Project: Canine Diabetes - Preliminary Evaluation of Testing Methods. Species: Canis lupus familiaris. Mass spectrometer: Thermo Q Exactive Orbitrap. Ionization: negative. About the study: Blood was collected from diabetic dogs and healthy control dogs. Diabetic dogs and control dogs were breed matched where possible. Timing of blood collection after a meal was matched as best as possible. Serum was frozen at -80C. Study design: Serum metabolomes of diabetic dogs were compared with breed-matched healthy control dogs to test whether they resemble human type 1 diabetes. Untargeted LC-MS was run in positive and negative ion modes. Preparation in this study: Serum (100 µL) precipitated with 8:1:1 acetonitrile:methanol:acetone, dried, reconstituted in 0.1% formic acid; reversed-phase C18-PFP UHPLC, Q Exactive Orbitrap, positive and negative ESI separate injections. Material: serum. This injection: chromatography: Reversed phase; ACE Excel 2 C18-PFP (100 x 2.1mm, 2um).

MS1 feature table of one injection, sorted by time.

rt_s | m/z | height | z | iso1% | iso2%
39 | 725.374 | 2.5e5 | - | - | -
39 | 766.854 | 2.4e5 | 1 | 30 | -
39 | 931.813 | 1.8e5 | - | - | -
39 | 876.822 | 1.6e5 | - | - | -
39 | 113.981 | 1.3e5 | - | - | -
39 | 594.853 | 6.9e5 | - | - | -
39 | 468.897 | 6.6e5 | 1 | 9 | 14
39 | 536.884 | 6.1e5 | 1 | 9 | 11
39 | 662.840 | 6.1e5 | - | - | -
39 | 730.828 | 6.0e5 | - | - | -
39 | 332.922 | 5.8e5 | - | - | -
39 | 400.909 | 5.7e5 | - | - | -
39 | 798.816 | 5.5e5 | - | - | -
39 | 604.871 | 5.4e5 | 1 | 11 | 12
39 | 866.804 | 4.8e5 | - | - | -
39 | 934.791 | 3.8e5 | 1 | 18 | -
39 | 672.859 | 3.8e5 | - | - | -
39 | 264.934 | 3.8e5 | - | - | -
39 | 727.851 | 3.2e5 | - | - | -
39 | 693.856 | 3.0e5 | 1 | 22 | -
39 | 761.844 | 2.8e5 | 1 | 23 | -
39 | 829.832 | 2.8e5 | 1 | 24 | -
39 | 795.838 | 2.8e5 | - | - | -
39 | 740.847 | 2.7e5 | - | - | -
39 | 759.368 | 2.7e5 | - | - | -
39 | 863.824 | 2.5e5 | - | - | -
39 | 698.866 | 2.0e5 | - | - | -
39 | 659.861 | 1.6e5 | - | - | -
39 | 897.819 | 1.6e5 | - | - | -
39 | 965.806 | 1.4e5 | - | - | -
39 | 298.906 | 1.2e5 | - | - | -
39 | 625.868 | 1.2e5 | - | - | -
39 | 388.876 | 1.1e5 | - | - | -
39 | 208.937 | 1.1e5 | - | - | -
39 | 728.351 | 9.3e4 | - | - | -
39 | 232.935 | 3.5e5 | - | - | -
39 | 128.960 | 3.2e5 | - | - | -
39 | 98.956 | 1.5e5 | - | - | -
39 | 456.863 | 1.0e5 | - | - | -
39 | 260.873 | 9.7e4 | - | - | -
39 | 796.339 | 8.9e4 | - | - | -
40 | 580.866 | 6.9e5 | - | - | -
40 | 782.831 | 6.2e5 | - | - | -
40 | 716.842 | 3.6e5 | - | - | -
40 | 748.840 | 1.5e5 | - | - | -
40 | 166.943 | 1.1e5 | - | - | -
40 | 570.837 | 7.0e5 | - | - | -
40 | 146.947 | 5.2e5 | - | - | -
40 | 244.888 | 4.9e5 | - | - | -
40 | 704.816 | 4.6e5 | - | - | -
40 | 304.903 | 3.9e5 | - | - | -
40 | 312.876 | 3.5e5 | - | - | -
40 | 236.916 | 3.2e5 | - | - | -
40 | 176.901 | 2.1e5 | - | - | -
40 | 154.919 | 2.1e5 | - | - | -
40 | 558.811 | 7.3e5 | - | - | -
40 | 548.783 | 5.3e5 | - | - | -
40 | 494.818 | 3.4e5 | - | - | -
40 | 368.871 | 3.0e5 | - | - | -
40 | 234.859 | 2.4e5 | - | - | -
40 | 294.875 | 1.9e5 | - | - | -
40 | 148.944 | 1.8e5 | - | - | -
40 | 226.887 | 1.7e5 | - | - | -
40 | 300.884 | 7.5e5 | - | - | -
40 | 600.707 | 7.1e5 | - | - | -
40 | 608.738 | 6.9e5 | - | - | -
40 | 484.790 | 5.8e5 | - | - | -
40 | 538.754 | 5.8e5 | - | - | -
40 | 542.748 | 4.9e5 | - | - | -
40 | 610.736 | 4.2e5 | - | - | -
40 | 596.714 | 4.2e5 | - | - | -
40 | 666.697 | 4.1e5 | - | - | -
40 | 426.830 | 4.0e5 | - | - | -
40 | 606.742 | 3.9e5 | - | - | -
40 | 552.777 | 3.7e5 | - | - | -
40 | 602.703 | 2.6e5 | - | - | -
40 | 664.701 | 2.1e5 | - | - | -
40 | 312.863 | 2.0e5 | - | - | -
40 | 654.675 | 1.9e5 | - | - | -
40 | 544.745 | 1.8e5 | - | - | -
40 | 556.725 | 1.4e5 | - | - | -
40 | 486.787 | 1.2e5 | - | - | -
40 | 360.840 | 9.5e4 | - | - | -
40 | 598.709 | 7.5e5 | - | - | -
40 | 416.802 | 7.3e5 | - | - | -
40 | 232.897 | 7.1e5 | - | - | -
40 | 528.726 | 4.6e5 | - | - | -
40 | 656.669 | 4.4e5 | - | - | -
40 | 586.686 | 3.8e5 | - | - | -
40 | 658.665 | 3.8e5 | - | - | -
40 | 206.972 | 3.7e5 | - | - | -
40 | 534.716 | 2.8e5 | - | - | -
40 | 292.852 | 2.8e5 | - | - | -
40 | 476.758 | 2.6e5 | - | - | -
40 | 150.983 | 2.3e5 | - | - | -
40 | 716.625 | 2.2e5 | - | - | -
40 | 714.629 | 1.8e5 | - | - | -
40 | 660.663 | 1.7e5 | - | - | -
40 | 418.799 | 1.6e5 | - | - | -
40 | 623.673 | 1.3e5 | - | - | -
41 | 648.637 | 4.6e5 | - | - | -
41 | 646.640 | 3.4e5 | - | - | -
41 | 650.636 | 2.8e5 | - | - | -
41 | 706.597 | 2.6e5 | - | - | -
41 | 158.979 | 2.6e5 | - | - | -
41 | 824.510 | 2.5e5 | - | - | -
41 | 609.629 | 1.9e5 | - | - | -
41 | 585.662 | 1.8e5 | - | - | -
41 | 822.511 | 1.8e5 | - | - | -
41 | 614.642 | 1.6e5 | - | - | -
41 | 704.600 | 1.5e5 | - | - | -
41 | 643.622 | 1.4e5 | - | - | -
41 | 555.686 | 1.4e5 | - | - | -
41 | 554.686 | 1.2e5 | - | - | -
41 | 619.657 | 1.1e5 | - | - | -
41 | 524.687 | 5.0e5 | - | - | -
41 | 592.675 | 4.2e5 | - | - | -
41 | 814.481 | 3.6e5 | - | - | -
41 | 812.486 | 3.4e5 | - | - | -
41 | 624.564 | 1.8e5 | - | - | -
41 | 545.656 | 1.8e5 | - | - | -
41 | 648.528 | 1.7e5 | - | - | -
41 | 605.613 | 1.7e5 | - | - | -
41 | 603.614 | 1.6e5 | - | - | -
41 | 526.684 | 1.6e5 | - | - | -
41 | 400.738 | 1.6e5 | - | - | -
41 | 810.485 | 1.5e5 | - | - | -
41 | 667.587 | 1.5e5 | - | - | -
41 | 596.580 | 1.4e5 | - | - | -
41 | 668.586 | 1.3e5 | - | - | -
41 | 800.414 | 1.3e5 | - | - | -
41 | 826.507 | 1.2e5 | - | - | -
41 | 691.552 | 1.1e5 | - | - | -
41 | 602.614 | 9.7e4 | - | - | -
41 | 556.684 | 9.7e4 | - | - | -
41 | 628.579 | 5.6e5 | 1 | 30 | 71
41 | 804.453 | 5.6e5 | - | - | -
41 | 792.425 | 4.9e5 | - | - | -
41 | 574.615 | 4.4e5 | - | - | -
41 | 688.535 | 3.9e5 | - | - | -
41 | 798.415 | 3.8e5 | - | - | -
41 | 640.607 | 3.6e5 | - | - | -
41 | 636.612 | 3.5e5 | 1 | 45 | -
41 | 696.569 | 3.5e5 | - | - | -
41 | 566.626 | 3.4e5 | - | - | -
41 | 686.540 | 3.3e5 | 1 | 40 | -
41 | 516.655 | 2.2e5 | - | - | -
41 | 594.583 | 2.1e5 | - | - | -
41 | 599.599 | 2.1e5 | - | - | -
41 | 828.457 | 1.7e5 | - | - | -
41 | 342.779 | 1.7e5 | - | - | -
41 | 600.603 | 1.6e5 | - | - | -
41 | 756.523 | 1.6e5 | - | - | -
41 | 613.644 | 1.4e5 | - | - | -
41 | 754.527 | 1.4e5 | - | - | -
41 | 515.678 | 1.3e5 | - | - | -
41 | 750.510 | 1.2e5 | - | - | -
41 | 586.641 | 1.1e5 | - | - | -
41 | 176.962 | 1.1e5 | - | - | -
41 | 635.587 | 1.1e5 | - | - | -
41 | 583.665 | 1.1e5 | - | - | -
41 | 638.609 | 6.6e5 | - | - | -
41 | 398.741 | 6.4e5 | - | - | -
41 | 466.729 | 5.4e5 | - | - | -
41 | 576.657 | 4.2e5 | - | - | -
41 | 518.698 | 4.1e5 | - | - | -
41 | 596.623 | 3.7e5 | - | - | -
41 | 408.770 | 3.6e5 | - | - | -
41 | 508.670 | 3.6e5 | - | - | -
41 | 458.697 | 3.4e5 | - | - | -
41 | 556.597 | 3.1e5 | - | - | -
41 | 626.583 | 3.1e5 | 1 | 41 | -
41 | 584.644 | 2.8e5 | - | - | -
41 | 698.565 | 2.5e5 | - | - | -
41 | 822.421 | 2.4e5 | - | - | -
41 | 575.635 | 2.0e5 | - | - | -
41 | 466.682 | 1.9e5 | - | - | -
41 | 653.542 | 1.9e5 | - | - | -
41 | 604.613 | 1.7e5 | - | - | -
41 | 663.572 | 1.7e5 | - | - | -
41 | 608.636 | 1.7e5 | - | - | -
41 | 517.676 | 1.7e5 | - | - | -
41 | 704.506 | 1.6e5 | - | - | -
41 | 744.500 | 1.6e5 | - | - | -
41 | 662.572 | 1.6e5 | - | - | -
41 | 746.492 | 1.5e5 | - | - | -
41 | 632.577 | 1.5e5 | - | - | -
41 | 601.597 | 1.4e5 | - | - | -
41 | 546.655 | 1.3e5 | - | - | -
41 | 922.359 | 1.3e5 | - | - | -
41 | 646.545 | 1.2e5 | - | - | -
41 | 751.507 | 1.2e5 | - | - | -
41 | 661.573 | 1.2e5 | - | - | -
41 | 700.569 | 1.2e5 | - | - | -
41 | 594.672 | 1.1e5 | - | - | -
41 | 468.680 | 5.1e5 | - | - | -
41 | 806.454 | 4.7e5 | - | - | -
41 | 354.759 | 4.5e5 | - | - | -
41 | 802.459 | 4.3e5 | - | - | -
41 | 528.636 | 3.6e5 | - | - | -
41 | 584.597 | 3.3e5 | - | - | -
41 | 820.422 | 3.0e5 | - | - | -
41 | 298.798 | 2.1e5 | - | - | -
41 | 418.753 | 2.1e5 | - | - | -
41 | 814.392 | 1.9e5 | - | - | -
41 | 658.559 | 1.9e5 | - | - | -
41 | 690.534 | 1.8e5 | - | - | -
41 | 356.757 | 1.7e5 | - | - | -
41 | 824.420 | 1.6e5 | - | - | -
41 | 625.560 | 1.6e5 | - | - | -
41 | 595.584 | 1.5e5 | - | - | -
41 | 657.559 | 1.3e5 | - | - | -
41 | 613.599 | 1.3e5 | - | - | -
41 | 714.533 | 1.2e5 | - | - | -
41 | 608.585 | 1.1e5 | - | - | -
41 | 702.512 | 1.0e5 | - | - | -
42 | 164.909 | 5.1e5 | - | - | -
42 | 470.677 | 4.9e5 | - | - | -
42 | 410.721 | 4.3e5 | - | - | -
42 | 350.765 | 4.1e5 | - | - | -
42 | 588.593 | 3.9e5 | - | - | -
42 | 480.706 | 3.8e5 | - | - | -
42 | 818.423 | 2.7e5 | - | - | -
42 | 598.622 | 2.6e5 | - | - | -
42 | 538.665 | 2.5e5 | - | - | -
42 | 422.747 | 2.4e5 | - | - | -
42 | 507.648 | 2.2e5 | - | - | -
42 | 213.086 | 2.2e5 | - | - | -
42 | 546.696 | 1.9e5 | - | - | -
42 | 684.542 | 1.9e5 | - | - | -
42 | 800.466 | 1.9e5 | - | - | -
42 | 576.612 | 1.8e5 | - | - | -
42 | 623.564 | 1.8e5 | - | - | -
42 | 666.543 | 1.7e5 | - | - | -
42 | 708.593 | 1.6e5 | - | - | -
42 | 468.725 | 1.6e5 | - | - | -
42 | 656.572 | 1.6e5 | - | - | -
42 | 633.594 | 1.6e5 | - | - | -
42 | 551.669 | 1.5e5 | - | - | -
42 | 637.564 | 1.5e5 | - | - | -
42 | 683.518 | 1.3e5 | - | - | -
42 | 832.448 | 1.3e5 | - | - | -
42 | 682.518 | 1.2e5 | - | - | -
42 | 604.567 | 1.2e5 | - | - | -
42 | 582.556 | 1.1e5 | - | - | -
42 | 582.602 | 1.1e5 | - | - | -
42 | 654.583 | 1.1e5 | - | - | -
42 | 614.597 | 1.0e5 | - | - | -
42 | 592.585 | 9.7e4 | - | - | -
42 | 694.478 | 9.2e4 | - | - | -
42 | 142.012 | 8.9e4 | - | - | -
42 | 352.762 | 6.6e5 | - | - | -
42 | 236.845 | 4.9e5 | - | - | -
42 | 586.594 | 4.6e5 | - | - | -
42 | 478.708 | 4.2e5 | - | - | -
42 | 288.769 | 3.6e5 | - | - | -
42 | 412.718 | 3.3e5 | - | - | -
42 | 594.626 | 3.1e5 | - | - | -
42 | 530.634 | 2.2e5 | - | - | -
42 | 476.711 | 2.1e5 | - | - | -
42 | 238.842 | 2.1e5 | - | - | -
42 | 830.458 | 1.8e5 | - | - | -
42 | 694.567 | 1.7e5 | - | - | -
42 | 590.587 | 1.6e5 | - | - | -
42 | 540.662 | 1.6e5 | - | - | -
42 | 602.570 | 1.5e5 | - | - | -
42 | 670.559 | 1.4e5 | - | - | -
42 | 482.704 | 1.4e5 | - | - | -
42 | 644.552 | 1.3e5 | - | - | -
42 | 592.629 | 1.3e5 | - | - | -
42 | 664.611 | 1.1e5 | - | - | -
42 | 230.811 | 9.4e4 | - | - | -
42 | 172.023 | 6.5e5 | - | - | -
42 | 304.832 | 6.2e5 | - | - | -
42 | 302.835 | 5.5e5 | - | - | -
42 | 362.791 | 4.2e5 | - | - | -
42 | 350.811 | 3.7e5 | - | - | -
42 | 360.794 | 3.3e5 | - | - | -
42 | 364.788 | 2.8e5 | - | - | -
42 | 472.674 | 2.8e5 | - | - | -
42 | 526.638 | 2.8e5 | - | - | -
42 | 536.666 | 2.7e5 | - | - | -
42 | 488.738 | 2.1e5 | - | - | -
42 | 606.654 | 2.0e5 | - | - | -
42 | 612.599 | 1.9e5 | - | - | -
42 | 408.724 | 1.8e5 | - | - | -
42 | 199.034 | 1.7e5 | - | - | -
42 | 428.781 | 1.4e5 | - | - | -
42 | 370.822 | 1.4e5 | - | - | -
42 | 486.740 | 1.4e5 | - | - | -
42 | 622.627 | 1.0e5 | - | - | -
42 | 544.699 | 9.2e4 | - | - | -
42 | 234.848 | 5.0e5 | - | - | -
42 | 420.750 | 3.5e5 | - | - | -
42 | 244.877 | 2.5e5 | - | - | -
42 | 604.655 | 2.2e5 | - | - | -
42 | 372.820 | 2.0e5 | - | - | -
42 | 148.904 | 1.9e5 | - | - | -
42 | 306.830 | 1.8e5 | - | - | -
42 | 246.874 | 1.8e5 | - | - | -
42 | 120.928 | 1.7e5 | - | - | -
42 | 548.693 | 1.6e5 | - | - | -
42 | 490.735 | 1.3e5 | - | - | -
42 | 161.994 | 3.5e5 | - | - | -
42 | 146.906 | 2.1e5 | - | - | -
42 | 207.051 | 6.1e5 | - | - | -
42 | 85.029 | 3.3e5 | - | - | -
42 | 125.024 | 2.6e5 | - | - | -
43 | 794.423 | 7.1e5 | - | - | -
43 | 620.547 | 5.9e5 | - | - | -
43 | 796.420 | 5.6e5 | - | - | -
43 | 578.563 | 5.3e5 | - | - | -
43 | 576.566 | 5.2e5 | - | - | -
43 | 460.649 | 4.2e5 | - | - | -
43 | 74.024 | 4.0e5 | - | - | -
43 | 810.392 | 4.0e5 | - | - | -
43 | 676.508 | 4.0e5 | - | - | -
43 | 812.393 | 3.6e5 | - | - | -
43 | 516.609 | 3.5e5 | - | - | -
43 | 574.568 | 3.4e5 | - | - | -
43 | 616.552 | 3.2e5 | - | - | -
43 | 458.651 | 2.8e5 | - | - | -
43 | 462.646 | 2.7e5 | - | - | -
43 | 580.560 | 2.7e5 | - | - | -
43 | 126.011 | 2.6e5 | - | - | -
43 | 790.428 | 2.5e5 | - | - | -
43 | 404.687 | 2.2e5 | - | - | -
43 | 808.398 | 2.1e5 | - | - | -
43 | 800.410 | 2.0e5 | - | - | -
43 | 522.601 | 1.7e5 | - | - | -
43 | 636.521 | 1.7e5 | - | - | -
43 | 329.935 | 1.5e5 | - | - | -
43 | 464.642 | 1.4e5 | - | - | -
43 | 734.468 | 1.4e5 | - | - | -
43 | 634.525 | 1.4e5 | - | - | -
43 | 682.501 | 1.3e5 | - | - | -
43 | 456.654 | 1.2e5 | - | - | -
43 | 327.938 | 1.1e5 | - | - | -
43 | 440.680 | 6.5e5 | - | - | -
43 | 164.836 | 6.2e5 | - | - | -
43 | 342.733 | 6.2e5 | - | - | -
43 | 618.550 | 5.8e5 | - | - | -
43 | 506.625 | 5.8e5 | - | - | -
43 | 274.792 | 5.8e5 | - | - | -
43 | 344.731 | 5.1e5 | - | - | -
43 | 518.607 | 4.5e5 | - | - | -
43 | 100.004 | 4.3e5 | - | - | -
43 | 402.689 | 4.2e5 | - | - | -
43 | 390.709 | 4.2e5 | - | - | -
43 | 400.692 | 4.1e5 | - | - | -
43 | 134.865 | 4.1e5 | - | - | -
43 | 448.668 | 4.0e5 | - | - | -
43 | 498.638 | 4.0e5 | - | - | -
43 | 332.751 | 3.9e5 | - | - | -
43 | 678.504 | 3.8e5 | - | - | -
43 | 132.868 | 3.7e5 | - | - | -
43 | 190.039 | 3.7e5 | - | - | -
43 | 228.813 | 3.5e5 | - | - | -
43 | 520.605 | 3.3e5 | - | - | -
43 | 680.502 | 3.0e5 | - | - | -
43 | 566.582 | 2.7e5 | - | - | -
43 | 269.980 | 2.6e5 | - | - | -
43 | 398.695 | 2.4e5 | - | - | -
43 | 591.671 | 2.2e5 | - | - | -
43 | 589.675 | 2.2e5 | - | - | -
43 | 271.977 | 2.1e5 | - | - | -
43 | 674.511 | 1.9e5 | - | - | -
43 | 138.875 | 7.1e5 | - | - | -
43 | 494.811 | 6.8e5 | - | - | -
43 | 214.021 | 6.8e5 | - | - | -
43 | 226.816 | 6.7e5 | - | - | -
43 | 136.877 | 5.9e5 | - | - | -
43 | 224.819 | 5.6e5 | - | - | -
43 | 473.756 | 5.5e5 | - | - | -
43 | 496.807 | 5.2e5 | - | - | -
43 | 492.813 | 3.8e5 | - | - | -
43 | 552.769 | 3.6e5 | - | - | -
43 | 554.766 | 3.2e5 | - | - | -
43 | 272.992 | 3.2e5 | - | - | -
43 | 624.737 | 3.1e5 | - | - | -
43 | 340.737 | 2.9e5 | - | - | -
43 | 612.726 | 2.7e5 | - | - | -
43 | 533.712 | 2.6e5 | - | - | -
43 | 274.989 | 2.6e5 | - | - | -
43 | 471.760 | 2.5e5 | - | - | -
43 | 531.715 | 2.4e5 | - | - | -
43 | 140.873 | 2.4e5 | - | - | -
43 | 346.727 | 2.4e5 | - | - | -
43 | 286.843 | 2.0e5 | - | - | -
43 | 651.627 | 1.8e5 | - | - | -
43 | 529.717 | 1.4e5 | - | - | -
43 | 620.745 | 1.1e5 | - | - | -
43 | 359.836 | 7.1e5 | - | - | -
43 | 166.860 | 7.0e5 | - | - | -
43 | 301.877 | 6.9e5 | - | - | -
43 | 378.893 | 6.8e5 | - | - | -
43 | 417.794 | 6.4e5 | - | - | -
43 | 438.849 | 5.7e5 | - | - | -
43 | 156.878 | 5.6e5 | - | - | -
43 | 434.855 | 5.6e5 | - | - | -
